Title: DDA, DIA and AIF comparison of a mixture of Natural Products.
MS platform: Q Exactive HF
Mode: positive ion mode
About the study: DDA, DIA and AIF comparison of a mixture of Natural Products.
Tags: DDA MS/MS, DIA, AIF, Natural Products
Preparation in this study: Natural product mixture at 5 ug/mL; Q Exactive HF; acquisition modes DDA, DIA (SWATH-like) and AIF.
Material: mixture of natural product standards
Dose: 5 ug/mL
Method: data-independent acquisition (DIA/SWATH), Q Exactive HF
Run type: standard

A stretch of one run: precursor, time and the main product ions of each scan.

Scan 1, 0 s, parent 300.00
73.0475	40.6
91.0579	23.4
266.9992	46.8
268.9788	64.6
269.0146	28.8
283.0304	100.0
284.0310	26.9
285.0103	81.3
285.0455	27.9
286.0105	20.8

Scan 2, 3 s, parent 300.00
73.0474	41.5
91.0579	24.8
266.9992	47.3
268.9786	61.4
269.0145	28.1
283.0304	100.0
284.0309	25.1
285.0102	79.9
285.0455	27.9
286.0105	20.5

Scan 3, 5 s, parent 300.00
73.0474	43.2
91.0579	25.3
266.9991	48.7
268.9782	65.4
269.0141	27.7
283.0304	100.0
284.0311	27.0
285.0097	82.3
285.0451	28.1
286.0098	22.1

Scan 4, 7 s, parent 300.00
73.0474	38.5
91.0579	23.9
266.9991	47.1
268.9785	65.8
269.0144	31.3
283.0304	100.0
284.0309	26.6
285.0101	84.9
285.0453	28.3
286.0102	22.6

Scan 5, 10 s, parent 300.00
73.0475	38.0
91.0579	24.3
266.9991	47.0
268.9787	67.7
269.0145	27.8
283.0304	100.0
284.0310	26.0
285.0101	88.1
285.0454	27.7
286.0104	22.7

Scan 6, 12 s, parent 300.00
73.0474	38.5
91.0579	23.1
266.9991	49.1
268.9784	63.4
269.0143	30.4
283.0304	100.0
284.0308	26.2
285.0099	81.1
285.0452	28.0
286.0101	21.1

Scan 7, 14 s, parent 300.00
73.0474	38.9
91.0579	22.7
266.9991	49.6
268.9785	65.7
269.0144	28.2
283.0304	100.0
284.0309	27.4
285.0100	82.3
285.0453	28.1
286.0102	21.6

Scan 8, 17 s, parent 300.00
73.0474	38.8
91.0579	23.7
266.9991	48.6
268.9785	61.8
269.0144	30.2
283.0304	100.0
284.0308	27.0
285.0099	81.1
285.0453	28.0
286.0101	21.3

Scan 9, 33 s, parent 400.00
68.0502	16.6
71.0862	7.4
74.0970	5.9
90.9772	100.0
132.0035	11.3
158.9643	20.8
191.0409	6.7
226.9512	9.0
293.1197	50.3
294.1226	5.8

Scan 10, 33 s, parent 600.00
64.9782	6.2
90.9772	100.0
132.0038	10.1
158.9641	32.6
159.9983	13.7
191.0409	9.1
226.9517	37.1
293.1198	87.8
294.1213	8.3
315.1001	10.7

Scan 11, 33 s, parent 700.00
64.9780	11.1
90.9772	100.0
132.0035	17.7
149.0298	7.9
158.9644	37.0
159.9985	27.4
191.0403	9.5
226.9517	32.4
293.1196	65.7
349.0394	7.6

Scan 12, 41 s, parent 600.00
74.0970	100.0
75.1003	4.4
132.0552	3.1
147.1856	8.6
183.1624	42.0
184.1659	3.6
185.1593	13.5
243.1738	7.1

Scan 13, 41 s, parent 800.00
74.0970	100.0
75.1003	4.0
147.1854	8.3
183.1624	23.7
185.1593	7.8
192.0665	3.2
243.1738	41.6
244.1767	5.1
352.2394	8.2
354.2353	3.6

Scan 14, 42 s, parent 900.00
74.0971	100.0
147.1857	14.0
183.1624	84.4
184.1655	6.3
185.1593	26.0
243.1739	10.3
292.2271	5.9
401.2935	14.2
403.2913	13.0
405.2877	4.6

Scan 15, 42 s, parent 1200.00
74.0970	100.0
140.9593	6.5
147.1856	8.7
183.1624	55.7
184.1656	5.4
185.1593	15.9
243.1738	31.9
352.2395	11.4
401.2943	10.4
403.2911	12.8

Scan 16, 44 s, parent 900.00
74.0971	100.0
75.1003	4.5
140.9593	9.3
147.1852	4.8
192.0665	17.6
243.1736	44.3
244.1769	4.7
310.0365	9.5
361.1441	6.3
412.2489	4.6

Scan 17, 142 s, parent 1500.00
62.9824	35.9
78.9594	31.6
106.0652	18.2
158.0188	57.5
180.0093	13.7
201.9909	100.0
253.0373	88.9
254.0411	12.8
370.0844	57.2
392.0656	57.1

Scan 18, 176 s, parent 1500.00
62.9825	12.1
80.9486	12.6
159.9984	12.4
187.9750	18.1
195.0507	46.0
202.9989	34.5
378.1048	12.5
424.0916	100.0
425.0944	20.4
426.0888	12.0

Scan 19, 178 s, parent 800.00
106.0655	52.7
187.9757	12.1
195.0503	33.9
202.9987	31.4
289.0619	39.1
358.1184	13.6
378.1030	11.9
402.1090	19.1
424.0912	100.0
425.0915	23.3

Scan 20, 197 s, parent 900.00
186.0502	5.7
208.0581	10.2
212.0296	5.5
230.0401	17.6
274.1412	14.0
318.1310	100.0
319.1344	17.0
336.1415	5.0
340.1131	29.7
341.1161	5.0

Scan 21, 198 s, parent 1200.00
186.0502	24.4
212.0296	18.3
230.0401	79.0
231.0433	7.1
252.0217	7.9
318.1310	6.2
340.1131	100.0
341.1162	18.2
547.1652	8.9
657.2364	10.4

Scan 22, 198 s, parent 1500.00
62.9824	46.1
164.0681	24.5
186.0496	26.5
212.0294	16.2
228.0240	27.5
230.0400	100.0
252.0226	22.7
340.1134	41.4
547.1625	15.1
657.2361	24.6

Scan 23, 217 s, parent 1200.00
74.0970	4.1
80.9481	7.2
90.9770	7.3
144.0807	33.4
159.9980	18.4
212.1284	19.1
353.1852	17.7
354.1883	4.7
355.2016	100.0
356.2049	23.4

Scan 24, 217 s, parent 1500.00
80.9485	18.7
90.9773	16.2
144.0808	58.5
159.9985	46.3
212.1285	22.3
353.1854	48.9
354.1897	16.4
355.2007	100.0
356.2066	26.3
377.1846	9.2

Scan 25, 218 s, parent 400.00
144.0809	100.0
145.0843	10.5
212.1282	28.4
213.1314	3.5
224.1281	4.7
355.2016	42.4
356.2048	10.3

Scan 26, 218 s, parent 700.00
74.0971	4.7
144.0809	23.8
212.1282	13.7
355.2015	100.0
356.2048	22.7
357.2074	3.1

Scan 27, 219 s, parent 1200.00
80.9484	9.3
90.9774	7.9
144.0808	43.4
145.0845	4.8
159.9984	26.0
212.1280	15.7
353.1851	18.7
355.2016	100.0
355.2502	6.4
356.2046	20.6

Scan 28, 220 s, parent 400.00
144.0809	100.0
145.0844	10.9
212.1283	29.5
213.1315	3.5
224.1283	4.8
353.1860	6.5
355.2016	41.7
356.2047	10.9

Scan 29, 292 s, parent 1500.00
64.9780	35.5
80.9484	100.0
82.9454	31.2
90.9771	33.1
158.9634	13.2
159.9983	97.2
220.0583	35.6
332.1466	94.1
333.1503	18.0
437.1229	29.6

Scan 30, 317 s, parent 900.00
121.0889	83.2
122.0915	5.4
134.0967	4.8
174.1131	7.0
280.1697	37.6
281.1735	8.3
429.2664	100.0
430.2698	35.3
431.2728	5.1
446.2690	4.8

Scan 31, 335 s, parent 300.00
137.0234	9.9
181.0647	3.2
199.0754	16.9
227.0703	7.3
255.0651	100.0
256.0686	17.6

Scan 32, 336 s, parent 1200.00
255.0654	15.3
277.0473	33.6
299.0302	68.5
312.9797	22.8
326.9947	32.9
330.9900	26.6
563.0427	100.0
564.0450	35.3
581.0528	27.9
585.0246	22.2

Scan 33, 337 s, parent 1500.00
64.9781	9.2
80.9484	32.9
82.9456	15.2
159.9984	26.5
277.0473	56.7
278.0507	6.5
299.0290	100.0
300.0322	18.5
321.0107	29.2
607.0056	5.9

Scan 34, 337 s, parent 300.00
137.0234	9.4
181.0647	3.0
199.0755	15.1
227.0703	7.0
255.0651	100.0
256.0683	16.4

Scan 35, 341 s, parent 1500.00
64.9780	17.1
80.9484	63.7
82.9456	17.2
90.9772	29.1
155.0700	7.7
158.9641	12.8
159.9983	100.0
226.9522	7.3
373.1990	33.6
374.2036	7.8

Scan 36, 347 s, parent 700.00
58.0659	32.4
74.0970	100.0
89.0602	53.9
100.0762	47.4
109.0652	50.9
133.0858	25.7
174.1125	34.7
310.1644	46.9
332.1482	38.6
368.1251	28.7

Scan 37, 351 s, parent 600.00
173.0599	6.1
185.0598	83.2
186.0632	10.6
199.0390	3.3
229.0496	100.0
230.0529	15.1
247.0597	5.9

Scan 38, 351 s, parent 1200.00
185.0598	55.3
186.0630	7.1
229.0496	100.0
230.0531	13.9
247.0593	6.8
299.0918	4.8
383.1121	7.1
405.0942	5.8
611.1733	32.4
612.1772	10.3

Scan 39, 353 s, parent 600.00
85.0289	3.3
88.0762	3.1
173.0597	6.2
174.1125	5.6
185.0597	87.0
186.0632	11.3
199.0390	3.6
229.0495	100.0
230.0530	14.4
247.0596	6.1

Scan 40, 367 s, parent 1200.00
121.0890	14.3
331.1624	11.9
348.1901	11.2
368.0369	100.0
369.0405	16.8
370.0349	96.3
371.0381	18.4
376.1840	18.0
676.2122	13.8
678.2074	15.0

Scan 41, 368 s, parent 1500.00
159.9981	16.6
348.1897	10.2
368.0370	91.9
369.0409	17.5
370.0349	100.0
371.0386	17.4
376.1842	18.6
452.2566	29.5
676.2090	17.8
678.2103	18.3

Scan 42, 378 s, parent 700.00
74.0970	100.0
89.0602	38.5
248.0946	29.5
299.0176	56.0
301.0173	39.6
303.0335	31.9
327.0134	47.0
329.0107	46.7
344.0389	23.5
346.0360	24.3

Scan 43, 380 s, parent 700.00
220.0993	21.2
248.0946	56.6
299.0179	90.4
300.0249	42.8
301.0144	87.8
302.0219	42.4
327.0127	100.0
329.0106	97.1
344.0402	56.5
346.0373	61.1

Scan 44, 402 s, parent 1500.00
62.9827	11.3
80.9484	43.8
82.9456	15.3
88.9786	10.3
159.9981	100.0
293.0421	7.7
315.0232	14.9
329.0052	9.0
594.0244	70.7
595.0231	23.1

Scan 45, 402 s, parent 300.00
93.0704	4.7
141.0699	39.4
142.0733	4.9
149.0235	3.7
153.0183	9.8
215.0703	8.8
243.0653	6.4
271.0600	100.0
272.0634	16.4

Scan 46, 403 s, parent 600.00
66.0010	4.2
74.0971	5.6
342.9899	12.6
345.0287	9.3
361.0010	9.6
565.0723	12.0
592.0294	7.2
594.0247	100.0
595.0276	35.8
596.0306	8.6

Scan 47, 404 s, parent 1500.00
64.9781	11.5
80.9485	46.0
82.9456	14.7
88.9788	6.6
90.9771	6.5
96.9224	7.4
140.0686	7.3
159.9982	100.0
164.9214	7.4
594.0269	9.1

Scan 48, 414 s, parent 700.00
74.0970	95.6
89.0602	65.8
95.0861	36.6
100.0760	100.0
109.0652	49.7
133.0862	29.4
151.0754	29.0
174.1124	24.7
261.1605	42.7
289.1561	33.3

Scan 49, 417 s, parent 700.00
74.0971	89.2
89.0602	63.2
95.0862	30.0
100.0761	100.0
109.0649	26.1
123.0806	36.3
133.0861	26.4
151.0754	42.6
261.1607	41.4
289.1543	36.5

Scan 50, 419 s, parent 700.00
74.0970	74.8
89.0603	46.4
95.0860	29.7
100.0761	100.0
123.0810	22.7
133.0859	20.1
151.0752	34.5
261.1600	45.7
289.1554	32.7
402.2379	17.1

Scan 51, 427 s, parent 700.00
74.0971	100.0
89.0603	41.9
95.0861	31.7
100.0762	94.9
109.0650	22.5
123.0808	27.0
140.0690	27.3
151.0756	38.7
261.1602	49.7
289.1542	39.1

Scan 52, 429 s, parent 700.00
74.0971	61.4
89.0603	43.2
95.0861	26.5
100.0762	100.0
123.0806	26.9
133.0861	22.0
151.0755	31.3
261.1593	35.5
289.1544	26.6
402.2401	18.7

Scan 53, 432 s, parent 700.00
74.0970	21.1
86.0970	11.1
89.0603	14.3
95.0860	10.0
100.0762	100.0
123.0810	9.5
151.0754	13.2
261.1598	47.8
289.1547	37.4
402.2391	23.0

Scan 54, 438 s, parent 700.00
74.0971	37.9
89.0602	22.9
95.0859	18.1
100.0762	100.0
109.0655	13.4
123.0809	17.3
151.0754	28.5
261.1601	41.7
289.1546	33.1
402.2376	17.4

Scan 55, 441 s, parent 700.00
74.0971	23.6
89.0603	15.5
95.0860	11.1
100.0762	100.0
123.0807	10.5
151.0756	16.3
154.1230	10.2
261.1599	41.7
289.1547	32.1
402.2396	19.3

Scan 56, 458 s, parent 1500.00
100.0761	38.6
261.1598	17.5
289.1547	14.7
543.2944	30.8
544.2974	11.1
588.3159	17.5
724.4045	11.6
742.4148	100.0
743.4180	45.4
744.4208	11.4

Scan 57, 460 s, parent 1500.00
90.9772	13.0
100.0762	15.2
159.9984	14.7
375.0605	27.1
543.2944	28.5
544.2983	10.0
588.3162	16.9
724.4056	10.2
742.4152	100.0
743.4185	49.1

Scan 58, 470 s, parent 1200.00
64.9782	22.2
80.9484	28.4
82.9454	9.8
90.9771	52.3
140.0685	9.0
158.9639	13.2
159.9984	53.0
226.9514	9.9
271.1306	100.0
272.1342	17.5

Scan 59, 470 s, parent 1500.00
64.9781	26.4
80.9483	32.7
82.9456	10.3
90.9772	66.0
140.0685	12.0
158.9643	17.8
159.9983	61.3
226.9514	14.8
271.1304	100.0
272.1334	15.8

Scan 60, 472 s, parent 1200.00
64.9781	17.0
80.9484	25.2
90.9772	55.2
100.0761	12.9
140.0681	8.6
158.9637	13.5
159.9982	54.6
226.9506	9.1
271.1305	100.0
272.1335	16.2
